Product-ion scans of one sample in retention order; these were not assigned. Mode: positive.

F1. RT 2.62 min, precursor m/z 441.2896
15-100%: 244.163	171.111	299.168	143.116	147.111	200.101	284.193	242.147	172.106	155.079	131.116	182.090. 0-15%: 313.181	281.156	226.152	129.100	130.084	245.165.

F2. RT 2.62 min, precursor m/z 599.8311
15-100%: 155.079	127.084	217.079	248.158	233.146	492.285	413.198	198.084	197.126	215.135	526.279	330.161	510.250	441.240	129.100	147.111	169.130	242.111.

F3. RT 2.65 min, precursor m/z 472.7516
15-100%: 428.243	169.127	175.111	242.140	143.112	231.103	232.130	197.120	215.105	411.219	429.246	120.076	158.086	331.195. 0-15%: 230.119	248.129	101.067	171.105.

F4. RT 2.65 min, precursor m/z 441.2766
15-100%: 244.155	171.106	147.106	299.159	226.144	129.096	242.138	131.113	284.188	199.170	200.095	245.157	136.070	143.112	172.100. 0-15%: 130.080	281.149	143.076.

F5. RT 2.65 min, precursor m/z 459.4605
15-100%: 110.067	136.070	237.112	120.076	235.109	166.054	129.097	192.093	225.088	207.115	147.105	201.113	174.083. 0-15%: 137.074	183.106	119.044	162.095	357.202.

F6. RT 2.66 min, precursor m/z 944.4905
15-100%: 944.491. 0-15%: 411.218	941.471	146.086	204.082	412.226	261.872	110.068	169.129	285.015	558.270	230.109	244.160	200.134	409.094	472.239	315.213	603.255.

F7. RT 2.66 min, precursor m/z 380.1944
15-100%: 170.052	159.085	132.076	345.211	175.112	136.070	130.060	144.074	129.097	211.137	169.126	143.111	158.085	142.060	187.078	229.107	117.051	171.055.

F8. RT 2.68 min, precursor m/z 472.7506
15-100%: 428.243	169.127	175.111	242.137	231.103	120.076	197.120	232.130	429.244	143.112	331.195	411.220	215.105	171.104	314.166	230.119	186.082	214.145.

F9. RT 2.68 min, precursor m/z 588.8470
15-100%: 306.990	156.005	285.010	169.128	197.119	325.172	287.005	539.316	130.082	470.315	539.814	108.040	147.107. 0-15%: 260.186	308.985	129.096	183.140	557.339.

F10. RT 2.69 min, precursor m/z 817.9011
15-100%: 342.115	413.148	431.160	612.307	444.226	282.169	211.138	213.076	241.073	156.004	462.251	360.125	343.122	155.077	195.064	130.042	283.173	414.162.

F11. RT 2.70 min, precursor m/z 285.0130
15-100%: 108.041	156.007	92.046. 0-15%: 130.013	109.044	157.009	132.010	158.003.

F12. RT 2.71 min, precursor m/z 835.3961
15-100%: 355.183	419.149	619.253	318.101	284.151	373.195	201.116	302.162	173.123	718.320	173.086	504.229	518.209	104.049	428.239	442.213	700.312	420.148.

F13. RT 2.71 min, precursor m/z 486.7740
15-100%: 156.006	120.076	234.137	129.097	147.108	285.010	137.074	258.099	243.124	229.149	115.083	399.211	215.131	216.130	371.183	157.089	287.009	242.140.

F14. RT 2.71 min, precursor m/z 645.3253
15-100%: 285.009	217.129	156.007	245.118	374.160	242.105	215.131	155.076	442.261	341.141	159.093	460.204	185.156	329.148	361.176	325.152	268.122	310.209.

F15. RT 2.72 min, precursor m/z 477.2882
15-100%: 199.173	284.114	155.076	227.167	397.193	218.141	369.199	256.119. 0-15%: 147.107	285.116	200.176	331.221	129.097	307.667	187.064	468.226	300.144	130.081.

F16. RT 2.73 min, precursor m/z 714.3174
15-100%: 187.137	486.237	136.070	215.131	284.114	120.076	487.240	280.119	205.089	397.193	500.193	221.083	435.208	177.094	368.144	332.098	217.075	337.138.

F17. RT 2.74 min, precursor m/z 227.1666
15-100%: 114.087	115.088	135.940. 0-15%: 224.035	148.101	186.099	191.003	155.956	128.942	188.051	205.943	140.010	187.964	133.945	156.028	191.034	201.131	211.086.

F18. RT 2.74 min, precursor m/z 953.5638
15-100%: 953.566	614.326	397.193	284.112. 0-15%: 615.330	727.404	510.273	468.227	260.076	227.167	285.010	331.221	486.237	581.301	402.148	285.119	623.346	256.121.

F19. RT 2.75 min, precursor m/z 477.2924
15-100%: 199.174	284.116	155.077	227.169	256.123	397.197	218.143	369.201	147.109. 0-15%: 300.147	200.180	285.117	127.083	130.082	331.225	187.066	307.670	129.099.

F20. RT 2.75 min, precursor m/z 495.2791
15-100%: 120.077	219.142	175.114	357.168	243.127	247.137	215.132	186.117	233.158	244.086	271.169	214.112. 0-15%: 288.196	261.151	343.153	158.088	226.075	213.153.

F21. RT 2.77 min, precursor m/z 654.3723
15-100%: 539.820	201.114	539.321	540.323	260.193	608.315	120.079	203.113	212.095	173.123	341.146	147.109	296.187	130.081	213.156	169.130	243.102	187.133.

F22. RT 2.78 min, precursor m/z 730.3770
15-100%: 169.095	240.130	211.141	183.145	147.111	141.101	673.836	282.177	347.223	297.152	129.100	549.296	246.178	730.377	130.085	286.114	396.218	674.339.

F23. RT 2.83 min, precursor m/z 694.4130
15-100%: 213.160	185.164	329.156	129.103	387.200	199.108	531.796	214.163	227.104	532.297. 0-15%: 226.155	326.242	390.170	329.191	605.257	228.102	183.148	132.100.

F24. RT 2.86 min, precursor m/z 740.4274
15-100%: 212.102	325.185	296.197	299.169	453.242	641.359	342.209	201.122	118.084	326.196	314.199	155.080	524.276	385.243	242.151	726.412	317.182	189.122.

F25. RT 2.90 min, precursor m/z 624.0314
15-100%: 622.029. 0-15%: 540.005	477.988	558.014.

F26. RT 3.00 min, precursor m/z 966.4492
15-100%: 244.130	296.153	385.188	357.197	201.093	726.306	314.160	966.446	839.374	513.228	297.155	470.262	183.086	526.220	200.074	709.296	453.179	627.255.

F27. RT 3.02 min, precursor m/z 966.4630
15-100%: 244.134	296.158	385.193	201.096	357.203	314.165	513.237	313.145	726.316	470.271	839.385	736.336	966.464	524.212	453.186	325.145	623.270	297.158.

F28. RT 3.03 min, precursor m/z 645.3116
15-100%: 244.133	212.075	325.145	299.132	296.157	184.083	201.097	226.125	313.147	357.201	284.161	173.105	147.093	245.137	171.090	297.118	297.156	187.121.

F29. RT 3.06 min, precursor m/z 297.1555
15-100%: 237.993	207.982	179.988	211.055	114.086	137.087	209.980	256.003. 0-15%: 239.988	140.989	238.990	117.954	97.988	111.075	181.077	119.080	183.056	125.094.

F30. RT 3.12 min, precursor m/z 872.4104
15-100%: 260.106	345.195	203.084	175.089	373.189	143.117	793.378	451.227	175.117	564.313	872.412	127.086. 0-15%: 261.108	246.090	346.197	304.159	794.383	504.228.

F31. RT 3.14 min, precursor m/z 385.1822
15-100%: 114.091	132.101	275.122	181.081	197.079	123.078	129.101	223.094	255.121	172.995	139.072	221.113	383.234	267.158	383.199	135.085	121.064	256.121.

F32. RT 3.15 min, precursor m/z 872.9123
15-100%: 260.106	345.195	175.088	373.185	203.085	143.116	175.118	451.228	793.382	127.086	564.313	104.052	261.107. 0-15%: 246.090	304.162	504.232	189.068	794.385.

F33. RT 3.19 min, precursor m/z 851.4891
15-100%: 416.248	183.151	199.108	851.493	270.144	171.114	642.418	248.158	312.189	268.167	529.329	159.092	503.246	369.206	417.253	585.301	716.399	147.114.

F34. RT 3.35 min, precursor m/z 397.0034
15-100%: 204.032	220.026	222.021	267.991	206.026	169.063. 0-15%: 205.034	209.081	159.984	187.962	123.062	319.194	200.012	244.878	159.090	189.023	214.053	139.132.

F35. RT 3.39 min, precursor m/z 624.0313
15-100%: 622.029. 0-15%: 540.004	477.988	558.015	393.970	475.992.

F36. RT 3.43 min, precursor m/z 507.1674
15-100%: 133.064	225.043	207.031	243.053	189.022	375.110	282.068	357.101	134.068	339.089	244.052	300.077. 0-15%: 372.066	283.074	328.073	210.141	354.053	298.062.

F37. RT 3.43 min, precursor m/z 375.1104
15-100%: 133.064	243.054	207.031	225.041	189.022	265.138	134.069	105.066	129.099	170.998	132.102. 0-15%: 207.072	190.028	201.042	149.042	213.094	151.117	205.124.

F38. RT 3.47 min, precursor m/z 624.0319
15-100%: 622.029. 0-15%: 540.005	477.988	558.015	393.970.

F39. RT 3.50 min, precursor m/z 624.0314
15-100%: 622.028. 0-15%: 540.004	477.988	558.014	475.991.

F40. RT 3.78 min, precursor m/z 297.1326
15-100%: 184.170	136.073	133.066	123.078. 0-15%: 97.989	158.974	115.105	114.097	94.050	165.064	66.020	100.942	163.942	179.104	135.069	145.012	291.154	107.084.

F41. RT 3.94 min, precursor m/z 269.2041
15-100%: 195.135	151.144	149.130	139.073	167.141	109.099. 0-15%: 107.084	135.079	125.095	137.094	175.147	193.158	135.116	177.124	111.080	255.158	219.131	194.064.

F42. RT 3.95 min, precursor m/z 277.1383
15-100%: 277.137. 0-15%: 149.019	152.944	201.042	125.942	149.133	123.037	267.122	121.111	52.025	216.071	117.069	212.938	106.075	123.078	139.011	133.062	200.024.

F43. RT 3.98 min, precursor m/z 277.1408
15-100%: 277.143	149.024	163.925	189.037	170.959	197.054	184.126	187.129	177.150	227.067. 0-15%: 109.101	159.113	159.082	177.910	113.077	124.025	151.148	157.088.

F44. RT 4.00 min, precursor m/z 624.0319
15-100%: 622.029. 0-15%: 540.005	477.988	558.015	475.993	393.970.

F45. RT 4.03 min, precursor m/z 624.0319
15-100%: 622.029. 0-15%: 540.005	477.988	558.016	475.992	393.970.

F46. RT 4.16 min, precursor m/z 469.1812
15-100%: 469.178	133.064	335.182	319.112	216.079. 0-15%: 125.983	311.180	223.134	250.846	338.235	129.104	159.010	422.975	426.301	298.960	245.087	329.006	137.060.

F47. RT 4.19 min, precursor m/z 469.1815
15-100%: 469.182	319.109	105.069	133.064. 0-15%: 141.094	339.014	355.208	129.054	147.112	158.044	222.030	299.968	342.875	179.907	255.120	155.084	337.192	295.201.

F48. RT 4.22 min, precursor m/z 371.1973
15-100%: 271.145	215.082	371.199	272.147	255.113. 0-15%: 331.952	353.188	298.001	267.112	332.955	160.026	216.083	235.126	294.945	148.935	197.075	271.248	154.938.

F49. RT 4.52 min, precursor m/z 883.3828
15-100%: 453.187	454.190. 0-15%: 622.028	453.235	455.195	502.961	133.062	329.912	792.445	639.058	259.127	454.246	203.142	660.123	329.089	297.134	356.945	644.058.

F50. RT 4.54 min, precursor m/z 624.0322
15-100%: 622.029. 0-15%: 540.005	477.988	558.014	393.970	475.992.

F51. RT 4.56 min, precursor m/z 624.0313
15-100%: 622.029. 0-15%: 540.004	477.987	558.014	393.969	475.991.

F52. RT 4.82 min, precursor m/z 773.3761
15-100%: 331.130	387.192	388.195	332.133. 0-15%: 175.014	231.077	275.067.

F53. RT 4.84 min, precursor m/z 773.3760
15-100%: 331.130	387.193	332.133	388.193. 0-15%: 175.015	231.076	227.041	437.186	275.071	333.138	453.183	181.031.

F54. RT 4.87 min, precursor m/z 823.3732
15-100%: 437.192	438.194. 0-15%: 439.195	393.114	445.964	104.105	192.943	438.109	412.271	304.890	160.923	357.076	472.196	271.916	498.970	731.846	310.153	217.044.

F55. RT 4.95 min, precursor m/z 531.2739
15-100%: 119.085. 0-15%: 120.089	133.064	135.080	263.128	117.069	107.085	118.086	264.129.

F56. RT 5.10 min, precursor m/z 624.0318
15-100%: 622.029. 0-15%: 540.005	477.988	558.015	475.993.

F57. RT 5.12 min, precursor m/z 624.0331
15-100%: 622.029. 0-15%: 540.004	477.987	558.014.

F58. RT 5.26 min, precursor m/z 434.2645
15-100%: 119.084	210.184	135.079	303.118	184.072	320.129	263.126	209.894	95.081	198.071	158.975	219.176	259.086	91.057	137.044	191.035	291.915	119.158.

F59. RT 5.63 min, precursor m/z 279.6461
15-100%: 184.073	162.947	180.956	112.990	136.930	104.108	125.000	198.967	166.060	192.954	210.965	118.919	154.941	139.029	181.026	130.024	131.001	167.043.

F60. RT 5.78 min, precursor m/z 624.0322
15-100%: 622.028. 0-15%: 540.004	477.987	558.015	393.969.

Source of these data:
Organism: Homo sapiens
Acquired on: maXis
Material: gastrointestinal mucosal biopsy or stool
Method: organic extract, maXis
Data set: Human dataset
Tags: Human, Gastrointestinal tract
MassIVE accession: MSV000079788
